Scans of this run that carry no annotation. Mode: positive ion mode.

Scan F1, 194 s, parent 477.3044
(86.096, 63) (87.100, 5) (110.072, 5) (116.067, 4) (120.079, 13) (129.100, 7) (130.086, 6) (147.112, 10) (155.079, 10) (187.142, 5) (199.179, 53) (200.179, 4) (215.137, 9) (218.148, 5) (219.150, 5) (227.172, 100) (228.176, 22) (229.153, 6) (256.130, 5) (263.136, 5) (284.123, 28) (285.125, 4) (307.677, 8) (308.181, 7) (340.257, 36) (341.263, 9) (364.221, 29) (364.721, 14) (369.214, 5) (397.202, 12) (398.203, 4) (415.460, 4) (440.253, 4) (468.250, 5) (475.280, 6) (477.305, 94)

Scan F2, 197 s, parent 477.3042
(86.095, 78) (110.071, 18) (120.080, 38) (129.064, 19) (155.078, 39) (159.083, 17) (175.115, 15) (199.179, 93) (200.182, 19) (201.122, 15) (206.090, 13) (215.142, 30) (217.128, 11) (227.175, 99) (228.181, 16) (262.139, 18) (268.161, 15) (272.170, 11) (281.087, 12) (284.124, 59) (285.123, 13) (300.158, 20) (338.141, 11) (340.256, 47) (349.662, 16) (364.216, 16) (369.220, 14) (397.206, 17) (440.263, 16) (453.551, 11) (468.251, 17) (470.253, 18) (475.224, 14) (475.268, 36) (475.769, 13) (477.305, 100)

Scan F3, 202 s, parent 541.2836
(86.096, 44) (120.081, 25) (129.101, 7) (132.094, 9) (136.073, 16) (156.077, 6) (157.129, 6) (160.095, 6) (171.109, 7) (183.150, 10) (197.127, 18) (199.181, 14) (201.122, 10) (215.138, 100) (217.148, 7) (227.174, 16) (229.155, 7) (231.094, 7) (244.093, 12) (263.100, 8) (263.142, 17) (306.150, 7) (328.221, 12) (332.171, 7) (430.220, 7) (489.193, 7) (498.478, 7) (507.481, 6) (531.755, 10) (535.293, 7) (538.197, 7) (538.284, 8) (538.358, 10) (539.277, 13) (539.772, 8) (541.284, 57)

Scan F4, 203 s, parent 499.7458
(86.096, 82) (119.998, 22) (129.103, 23) (132.101, 25) (136.075, 56) (148.093, 30) (159.092, 42) (159.113, 22) (173.123, 25) (181.060, 20) (185.124, 20) (187.074, 26) (189.103, 21) (199.141, 33) (201.120, 100) (203.068, 27) (215.136, 26) (217.080, 27) (229.117, 33) (229.151, 47) (268.158, 22) (276.080, 21) (280.164, 20) (355.159, 20) (358.097, 28) (372.159, 23) (373.163, 24) (379.117, 21) (426.207, 24) (474.081, 21) (491.239, 39) (496.760, 21) (497.234, 59) (497.283, 39) (498.193, 27) (499.741, 25)

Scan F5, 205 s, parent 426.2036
(86.095, 4) (120.080, 5) (126.091, 4) (136.074, 3) (180.100, 100) (181.103, 11) (305.183, 51) (306.194, 5) (339.030, 2) (426.208, 4)

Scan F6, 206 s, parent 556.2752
(86.096, 100) (120.079, 49) (121.078, 16) (129.104, 12) (132.101, 80) (136.073, 19) (159.090, 25) (162.087, 14) (171.109, 23) (173.125, 20) (177.098, 19) (181.056, 13) (186.085, 31) (201.121, 38) (202.123, 13) (211.109, 12) (215.140, 15) (229.113, 13) (229.147, 22) (239.119, 13) (243.111, 16) (254.149, 12) (300.153, 37) (350.138, 15) (398.186, 14) (428.209, 14) (445.236, 16) (455.212, 21) (455.714, 12) (463.217, 26) (478.944, 13) (490.727, 47) (547.773, 14) (548.267, 13) (554.279, 14) (556.275, 42)

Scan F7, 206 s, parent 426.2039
(86.097, 8) (120.078, 3) (126.092, 5) (129.101, 2) (136.076, 3) (138.088, 2) (180.100, 100) (181.102, 12) (215.137, 4) (221.040, 3) (229.148, 3) (283.091, 2) (305.185, 40) (306.184, 7) (307.184, 4) (308.169, 2) (367.020, 2) (369.072, 2) (387.069, 3) (403.041, 2) (420.693, 3) (422.198, 3) (424.214, 6)

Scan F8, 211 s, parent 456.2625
(86.096, 100) (110.071, 17) (120.078, 17) (129.101, 17) (132.100, 54) (143.093, 15) (143.117, 98) (157.098, 17) (171.110, 30) (183.147, 39) (185.163, 20) (199.178, 45) (200.188, 14) (211.139, 39) (212.107, 14) (213.155, 23) (215.095, 15) (215.138, 24) (227.176, 46) (229.152, 26) (231.169, 47) (235.119, 16) (245.184, 26) (303.170, 24) (324.224, 19) (340.258, 37) (342.240, 20) (352.189, 17) (384.255, 14) (401.175, 24) (408.196, 15) (447.760, 15) (449.232, 16) (453.769, 20) (454.238, 30) (456.263, 92)

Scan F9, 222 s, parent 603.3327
(86.096, 89) (120.079, 78) (123.084, 32) (130.085, 33) (156.101, 24) (159.092, 20) (183.144, 38) (185.164, 36) (187.079, 32) (198.129, 20) (201.118, 23) (215.140, 31) (228.127, 26) (240.120, 20) (249.115, 24) (274.117, 33) (279.104, 20) (294.185, 20) (322.160, 25) (331.169, 22) (337.179, 22) (365.209, 23) (422.186, 23) (450.255, 21) (454.272, 23) (524.461, 21) (579.296, 20) (585.303, 22) (599.319, 21) (600.129, 20) (600.323, 41) (600.802, 26) (601.298, 41) (601.346, 26) (601.803, 25) (603.332, 100)

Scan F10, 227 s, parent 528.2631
(86.096, 41) (120.080, 32) (126.091, 13) (129.100, 21) (130.066, 29) (137.067, 10) (147.111, 14) (158.061, 30) (159.084, 20) (175.116, 12) (182.097, 14) (197.126, 15) (201.091, 10) (201.124, 20) (211.140, 11) (219.084, 10) (245.057, 11) (248.164, 15) (268.155, 11) (277.134, 17) (303.171, 20) (305.126, 19) (325.139, 12) (347.143, 11) (399.178, 16) (446.265, 19) (468.763, 10) (499.765, 11) (514.860, 11) (525.214, 15) (525.697, 13) (525.806, 13) (526.266, 14) (526.312, 15) (526.662, 11) (528.270, 100)

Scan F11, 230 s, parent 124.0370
(80.050, 11) (84.958, 8) (113.959, 5) (124.037, 100)

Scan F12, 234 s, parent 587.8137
(86.097, 30) (96.045, 23) (102.051, 16) (110.071, 20) (118.067, 15) (120.081, 25) (129.099, 14) (137.074, 16) (141.102, 23) (142.010, 14) (148.039, 17) (159.088, 32) (187.105, 16) (188.110, 21) (199.102, 14) (199.178, 16) (201.122, 29) (215.135, 100) (216.079, 17) (216.134, 27) (229.116, 14) (245.127, 15) (251.142, 16) (261.151, 16) (326.118, 14) (341.676, 14) (342.199, 14) (373.122, 20) (376.199, 18) (508.240, 15) (531.297, 14) (576.268, 16) (584.688, 14) (585.306, 20) (586.296, 18) (587.820, 14)

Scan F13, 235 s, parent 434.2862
(86.097, 100) (87.058, 16) (119.083, 15) (120.080, 18) (129.103, 52) (130.083, 16) (132.096, 16) (133.104, 21) (145.080, 14) (160.068, 13) (165.085, 14) (172.039, 12) (178.084, 18) (185.090, 13) (196.076, 14) (211.143, 20) (213.062, 19) (217.076, 16) (226.056, 17) (233.148, 17) (245.183, 24) (273.092, 18) (301.186, 14) (303.171, 16) (356.219, 13) (366.757, 14) (374.216, 14) (375.126, 17) (389.138, 19) (402.863, 12) (431.435, 15) (431.752, 15) (432.190, 14) (432.252, 18) (432.672, 15) (434.289, 16)

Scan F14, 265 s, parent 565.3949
(86.095, 12) (111.044, 4) (115.088, 4) (120.079, 5) (121.063, 4) (123.051, 4) (130.085, 5) (158.092, 6) (159.091, 5) (175.119, 6) (201.120, 5) (212.019, 4) (213.164, 4) (229.111, 10) (286.149, 4) (299.914, 6) (310.154, 4) (313.097, 4) (325.213, 4) (337.254, 5) (358.122, 4) (374.091, 4) (389.248, 5) (392.929, 6) (426.203, 4) (487.952, 4) (514.363, 4) (538.127, 4) (547.380, 10) (555.672, 4) (560.518, 4) (561.943, 5) (562.327, 5) (563.302, 5) (563.335, 9) (565.397, 100)

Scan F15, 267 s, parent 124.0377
(80.049, 3) (124.037, 100)

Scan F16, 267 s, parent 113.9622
(90.947, 29) (91.947, 7) (108.956, 14) (110.015, 11) (112.010, 9) (113.962, 100)

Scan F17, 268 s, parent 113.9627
(90.948, 55) (91.022, 14) (108.956, 9) (113.963, 100)

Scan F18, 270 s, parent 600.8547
(86.095, 9) (120.078, 3) (143.118, 6) (147.112, 7) (159.075, 7) (171.110, 5) (187.070, 13) (215.130, 4) (217.137, 4) (244.092, 14) (270.179, 4) (278.151, 13) (284.193, 3) (311.173, 4) (312.163, 3) (329.183, 9) (330.191, 3) (339.166, 4) (355.233, 4) (357.175, 23) (383.261, 4) (391.236, 5) (428.214, 7) (464.265, 8) (490.307, 3) (507.819, 4) (541.295, 4) (542.301, 8) (547.329, 9) (548.328, 8) (591.855, 6) (592.361, 4) (592.855, 3) (598.333, 3) (599.287, 4) (600.852, 100)

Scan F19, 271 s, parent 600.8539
(86.095, 47) (129.102, 25) (147.078, 22) (159.074, 44) (168.076, 21) (169.098, 23) (187.070, 48) (197.127, 33) (213.126, 26) (215.104, 20) (231.168, 32) (244.088, 32) (262.148, 25) (278.144, 31) (284.110, 20) (286.137, 22) (317.036, 20) (329.187, 25) (338.256, 19) (339.797, 21) (357.167, 30) (391.226, 37) (400.216, 31) (428.210, 23) (463.279, 26) (481.894, 22) (504.280, 22) (505.259, 20) (507.841, 22) (541.307, 27) (546.331, 22) (547.334, 26) (548.362, 28) (597.329, 20) (598.344, 20) (600.848, 100)

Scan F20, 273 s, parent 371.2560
(86.098, 9) (93.072, 6) (105.071, 4) (111.081, 4) (143.114, 4) (157.101, 4) (160.110, 4) (161.138, 5) (183.121, 4) (185.122, 4) (198.156, 5) (201.161, 5) (213.102, 4) (213.159, 5) (229.158, 9) (231.172, 4) (243.174, 4) (247.164, 7) (253.156, 4) (261.181, 6) (269.170, 4) (270.196, 5) (285.224, 5) (291.199, 4) (309.143, 5) (334.141, 5) (335.155, 4) (338.261, 4) (351.150, 4) (353.246, 11) (354.245, 4) (355.258, 10) (356.265, 6) (369.194, 6) (369.274, 4) (371.256, 100)

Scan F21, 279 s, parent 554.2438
(156.114, 12) (158.074, 8) (181.086, 8) (191.090, 14) (208.097, 8) (211.143, 11) (221.075, 9) (226.147, 13) (239.098, 8) (259.131, 11) (284.169, 10) (285.025, 9) (322.211, 8) (346.129, 9) (374.703, 9) (408.685, 9) (427.266, 9) (437.321, 9) (447.129, 8) (461.259, 8) (502.248, 10) (509.526, 8) (511.297, 13) (512.295, 13) (518.230, 13) (532.805, 8) (536.230, 22) (537.227, 10) (538.227, 10) (538.278, 13) (545.907, 9) (549.394, 9) (551.352, 17) (551.424, 8) (551.746, 13) (554.242, 100)

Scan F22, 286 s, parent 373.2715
(81.068, 20) (86.096, 14) (97.067, 14) (121.027, 14) (128.057, 10) (134.983, 13) (156.086, 11) (157.103, 11) (159.114, 11) (171.119, 23) (179.138, 11) (187.143, 11) (193.116, 12) (194.064, 15) (197.131, 11) (199.146, 23) (201.165, 14) (223.154, 13) (227.141, 16) (241.201, 11) (251.083, 15) (285.162, 11) (317.229, 11) (319.133, 14) (328.051, 14) (335.238, 19) (351.697, 18) (353.244, 30) (354.213, 11) (354.247, 13) (355.263, 52) (356.270, 21) (360.802, 13) (361.164, 13) (370.745, 14) (371.259, 100)

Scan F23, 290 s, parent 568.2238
(303.123, 5) (355.272, 3) (361.203, 2) (376.179, 3) (393.208, 30) (394.213, 8) (411.218, 47) (412.220, 11) (429.230, 27) (430.232, 5) (447.239, 17) (448.240, 4) (465.255, 7) (491.180, 7) (492.174, 2) (509.187, 9) (510.189, 2) (527.197, 73) (528.202, 18) (529.200, 5) (545.008, 2) (545.208, 100) (546.215, 22) (546.941, 2) (547.209, 8) (549.203, 4) (550.223, 2) (566.291, 3)

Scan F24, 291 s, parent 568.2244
(199.140, 2) (241.195, 2) (290.693, 3) (355.261, 8) (373.272, 4) (391.189, 3) (393.209, 20) (394.207, 7) (411.218, 36) (412.222, 14) (413.227, 2) (413.259, 2) (429.228, 24) (430.241, 7) (431.234, 2) (447.241, 25) (448.247, 5) (449.246, 5) (465.251, 5) (466.251, 3) (491.179, 5) (509.184, 9) (510.183, 3) (527.200, 46) (528.199, 20) (529.180, 3) (529.249, 3) (545.145, 3) (545.208, 100) (546.210, 23) (547.216, 7) (549.207, 2) (553.799, 3) (565.304, 3) (565.381, 2) (566.361, 2)

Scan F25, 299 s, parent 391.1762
(93.068, 8) (131.080, 7) (133.099, 10) (143.083, 7) (149.135, 8) (164.109, 7) (174.093, 9) (175.150, 7) (178.080, 8) (187.149, 14) (194.121, 7) (199.111, 13) (201.126, 11) (221.045, 9) (223.116, 9) (229.095, 7) (230.105, 8) (259.095, 49) (259.177, 7) (277.032, 8) (277.106, 95) (292.091, 11) (292.127, 100) (303.032, 7) (307.118, 7) (312.116, 7) (325.255, 8) (353.249, 23) (355.251, 12) (371.238, 13) (372.258, 8) (373.247, 8) (388.758, 8) (389.208, 7) (389.249, 15) (391.172, 56)

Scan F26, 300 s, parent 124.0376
(113.963, 3) (124.038, 100)

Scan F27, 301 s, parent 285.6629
(81.069, 16) (105.068, 8) (119.085, 11) (155.052, 11) (159.116, 8) (165.093, 7) (167.088, 8) (169.056, 9) (173.127, 7) (178.093, 14) (184.125, 7) (189.080, 10) (191.102, 12) (194.093, 8) (196.093, 7) (197.108, 21) (200.113, 15) (206.113, 23) (213.154, 9) (215.118, 67) (224.122, 100) (233.127, 55) (236.133, 12) (242.138, 66) (245.137, 15) (251.090, 8) (251.140, 80) (253.135, 10) (254.142, 19) (260.145, 64) (262.860, 9) (263.145, 13) (269.145, 12) (272.153, 61) (274.157, 12) (280.112, 11)

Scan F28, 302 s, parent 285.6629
(81.070, 17) (98.032, 9) (105.070, 8) (133.098, 10) (137.056, 8) (147.119, 10) (159.113, 24) (161.136, 8) (187.106, 13) (188.085, 8) (197.103, 16) (201.165, 9) (203.099, 10) (206.113, 25) (213.080, 10) (215.118, 83) (224.122, 97) (225.122, 9) (233.128, 100) (234.135, 10) (242.132, 46) (245.134, 12) (251.138, 82) (252.137, 7) (254.142, 16) (260.146, 66) (261.143, 8) (263.149, 41) (269.143, 14) (272.156, 68) (273.119, 8) (274.152, 17) (279.129, 8) (283.157, 12)

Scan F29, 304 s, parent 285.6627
(116.155, 10) (131.005, 12) (135.116, 10) (140.087, 13) (145.097, 12) (151.951, 13) (153.024, 10) (166.073, 13) (174.082, 10) (178.094, 11) (187.099, 15) (192.114, 13) (193.047, 11) (197.096, 13) (197.215, 10) (206.110, 10) (206.122, 12) (215.116, 73) (216.116, 12) (224.121, 75) (233.125, 53) (234.126, 19) (236.134, 28) (242.133, 100) (243.144, 11) (244.172, 10) (251.142, 55) (254.139, 21) (257.245, 35) (260.144, 65) (261.148, 11) (263.148, 24) (272.153, 62) (274.154, 23) (277.217, 10) (283.158, 38)

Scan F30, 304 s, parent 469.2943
(107.084, 17) (121.103, 17) (135.114, 15) (149.131, 21) (159.113, 26) (161.128, 15) (189.130, 13) (199.146, 17) (207.171, 15) (215.175, 17) (219.135, 13) (225.158, 12) (251.127, 12) (329.172, 11) (339.233, 15) (355.262, 41) (356.266, 16) (373.269, 23) (389.245, 17) (401.261, 24) (401.739, 16) (410.760, 13) (411.227, 16) (419.265, 13) (428.768, 18) (430.219, 11) (431.273, 15) (432.322, 11) (437.280, 19) (438.289, 12) (446.277, 11) (447.244, 35) (448.237, 19) (458.785, 16) (465.261, 12) (467.313, 100)

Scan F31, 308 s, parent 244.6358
(99.042, 12) (119.082, 11) (123.080, 17) (137.117, 11) (156.087, 12) (158.067, 11) (159.074, 23) (161.069, 14) (169.088, 14) (172.084, 15) (176.078, 14) (178.091, 14) (182.108, 16) (183.122, 14) (185.126, 14) (187.106, 12) (187.146, 12) (191.101, 14) (193.096, 12) (199.098, 14) (206.110, 22) (214.101, 12) (215.118, 13) (220.759, 15) (223.116, 12) (223.127, 13) (224.124, 78) (224.279, 12) (233.127, 100) (235.126, 12) (240.094, 13) (241.127, 84) (242.134, 99)

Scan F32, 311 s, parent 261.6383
(134.094, 4) (143.084, 4) (151.050, 4) (157.096, 4) (164.078, 4) (168.998, 3) (173.088, 3) (173.127, 4) (174.102, 3) (174.993, 3) (175.079, 4) (185.001, 6) (190.092, 4) (191.098, 7) (195.001, 4) (196.102, 4) (197.082, 3) (199.117, 4) (200.102, 4) (204.085, 3) (205.107, 3) (211.114, 3) (214.107, 3) (219.065, 3) (223.113, 42) (226.184, 5) (228.149, 4) (228.182, 4) (229.738, 4) (232.118, 37) (239.171, 3) (241.125, 100) (245.047, 4) (245.222, 4) (249.127, 4) (250.131, 38)

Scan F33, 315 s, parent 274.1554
(98.976, 24) (109.062, 13) (109.099, 21) (113.963, 25) (133.100, 12) (144.091, 14) (153.058, 18) (165.082, 14) (168.080, 23) (172.081, 14) (176.086, 14) (181.100, 15) (185.092, 14) (186.119, 16) (187.089, 24) (190.068, 13) (199.096, 14) (215.116, 13) (220.904, 15) (224.125, 100) (227.046, 17) (233.126, 25) (234.132, 12) (235.064, 12) (235.116, 16) (242.140, 25) (251.138, 27) (260.141, 32) (263.111, 16) (263.145, 37) (263.727, 18) (272.147, 37)

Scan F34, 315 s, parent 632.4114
(93.896, 2) (121.107, 3) (129.058, 2) (131.092, 2) (136.077, 2) (159.115, 6) (161.132, 3) (165.125, 3) (173.128, 2) (197.126, 2) (201.129, 2) (213.160, 2) (235.166, 3) (273.187, 3) (337.259, 3) (355.261, 14) (356.272, 4) (373.272, 5) (396.744, 2) (410.256, 2) (410.753, 2) (411.214, 5) (412.224, 3) (429.229, 19) (430.238, 11) (437.270, 2) (447.241, 32) (448.239, 7) (449.264, 2) (451.241, 2) (465.249, 8) (466.256, 6) (478.309, 2) (605.406, 6) (605.893, 3) (632.413, 100)

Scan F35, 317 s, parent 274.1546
(85.064, 11) (95.085, 22) (120.084, 11) (122.102, 12) (178.084, 26) (191.138, 13) (197.110, 14) (197.142, 34) (202.098, 13) (215.123, 27) (218.120, 11) (223.939, 11) (224.127, 59) (229.995, 14) (233.126, 45) (243.108, 12) (255.146, 16) (256.089, 14) (256.161, 22) (256.879, 14) (257.073, 11) (257.153, 15) (260.143, 28) (263.147, 100) (265.875, 12) (272.153, 70) (274.157, 21)

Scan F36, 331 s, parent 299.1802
(89.059, 9) (110.068, 9) (137.044, 7) (141.123, 7) (143.103, 7) (159.109, 5) (181.118, 8) (185.093, 6) (187.095, 6) (191.146, 7) (195.131, 10) (198.051, 7) (221.103, 11) (223.074, 8) (235.123, 7) (237.143, 5) (238.990, 8) (243.105, 10) (245.109, 8) (247.148, 11) (252.013, 5) (253.172, 6) (254.154, 9) (257.141, 9) (263.047, 9) (270.125, 6) (271.036, 8) (283.251, 12) (297.182, 6) (297.287, 7) (299.180, 100)

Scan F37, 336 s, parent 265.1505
(107.082, 6) (119.084, 7) (121.100, 5) (142.048, 5) (144.093, 5) (157.014, 5) (160.063, 7) (169.072, 9) (170.075, 8) (171.120, 5) (185.049, 10) (185.128, 6) (196.086, 8) (197.107, 13) (198.092, 5) (199.061, 6) (203.061, 5) (206.114, 12) (207.119, 7) (209.048, 6) (213.160, 5) (215.118, 27) (219.144, 6) (224.122, 100) (225.125, 12) (233.128, 43) (235.081, 7) (242.134, 32) (249.074, 6) (251.097, 6) (251.141, 16) (253.764, 5) (253.856, 7) (254.144, 80) (260.823, 5) (263.150, 41)

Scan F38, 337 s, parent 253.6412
(113.965, 10) (142.045, 11) (147.114, 32) (157.102, 10) (163.079, 14) (164.997, 12) (166.078, 14) (169.119, 12) (170.079, 11) (177.084, 18) (179.084, 15) (193.120, 23) (194.073, 14) (196.059, 15) (198.135, 13) (199.145, 10) (206.117, 27) (209.135, 12) (215.121, 27) (221.060, 13) (224.123, 100) (231.102, 12) (233.126, 51) (234.113, 18) (235.084, 13) (237.154, 10) (241.068, 13) (242.108, 12) (242.131, 10) (243.118, 13) (251.128, 17) (251.147, 21)

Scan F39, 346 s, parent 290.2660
(90.977, 82) (95.081, 60) (118.085, 39) (131.002, 46) (135.112, 37) (139.050, 53) (149.099, 58) (165.095, 47) (168.092, 58) (176.963, 46) (187.074, 30) (188.113, 32) (211.203, 39) (242.148, 26) (242.247, 100) (244.092, 49) (262.880, 44) (266.119, 35) (278.136, 56) (286.116, 40)

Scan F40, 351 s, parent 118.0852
(117.016, 10) (117.138, 11) (118.085, 100) (118.126, 16)

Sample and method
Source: Mus musculus
Acquired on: maXis
Study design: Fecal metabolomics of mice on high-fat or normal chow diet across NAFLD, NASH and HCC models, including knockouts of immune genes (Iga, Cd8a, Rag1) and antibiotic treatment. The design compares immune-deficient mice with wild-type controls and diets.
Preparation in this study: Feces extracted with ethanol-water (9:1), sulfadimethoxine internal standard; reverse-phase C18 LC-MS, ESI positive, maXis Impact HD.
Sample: strain: C57Bl/6; extract: ethanol-water (9:1); genotype: wild type; time: 6 months; method: reverse phase C18, ESI positive, maXis Impact HD; treatment: normal chow diet; material: feces; antibiotics: none
Title: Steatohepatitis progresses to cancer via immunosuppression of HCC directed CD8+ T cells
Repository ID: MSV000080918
